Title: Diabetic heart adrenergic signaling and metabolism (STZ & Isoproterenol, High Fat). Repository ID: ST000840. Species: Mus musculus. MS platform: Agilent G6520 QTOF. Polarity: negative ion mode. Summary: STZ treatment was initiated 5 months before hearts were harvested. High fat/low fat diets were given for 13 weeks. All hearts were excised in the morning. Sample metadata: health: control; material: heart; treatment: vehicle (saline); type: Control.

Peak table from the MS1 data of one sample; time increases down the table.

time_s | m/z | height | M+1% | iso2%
374 | 249.132 | 1.7e3 | - | -
374 | 870.545 | 1.5e3 | - | -
374 | 959.940 | 1.3e3 | - | -
374 | 744.501 | 1.2e3 | - | -
374 | 769.512 | 7.9e2 | - | -
375 | 159.092 | 1.6e3 | - | -
375 | 895.574 | 8.2e2 | - | -
376 | 875.563 | 8.8e2 | - | -
377 | 858.550 | 1.0e3 | - | -
377 | 380.073 | 9.5e2 | - | -
377 | 802.526 | 8.3e2 | - | -
378 | 876.551 | 1.5e3 | - | -
378 | 540.166 | 8.3e2 | - | -
379 | 110.968 | 2.1e3 | - | -
381 | 851.547 | 3.4e3 | - | -
381 | 222.089 | 8.5e2 | - | -
382 | 173.079 | 2.1e3 | - | -
383 | 368.343 | 1.9e3 | - | -
384 | 190.009 | 1.4e3 | - | -
384 | 92.921 | 1.3e3 | - | -
384 | 465.132 | 1.0e3 | - | -
384 | 877.560 | 1.0e3 | - | -
384 | 779.497 | 8.9e2 | - | -
385 | 243.033 | 1.6e3 | - | -
385 | 256.074 | 8.5e2 | - | -
385 | 731.467 | 8.2e2 | - | -
385 | 700.496 | 8.1e2 | - | -
385 | 222.082 | 7.9e2 | - | -
387 | 698.457 | 2.5e3 | - | -
387 | 256.222 | 2.0e3 | - | -
387 | 277.202 | 9.5e2 | - | -
388 | 287.204 | 1.2e3 | - | -
388 | 858.538 | 1.0e3 | - | -
388 | 800.510 | 9.9e2 | - | -
388 | 726.485 | 8.8e2 | - | -
389 | 697.453 | 3.3e3 | - | -
389 | 782.532 | 1.1e3 | 54 | -
389 | 738.482 | 8.6e2 | - | -
390 | 795.507 | 3.7e3 | - | -
390 | 723.467 | 1.2e3 | - | -
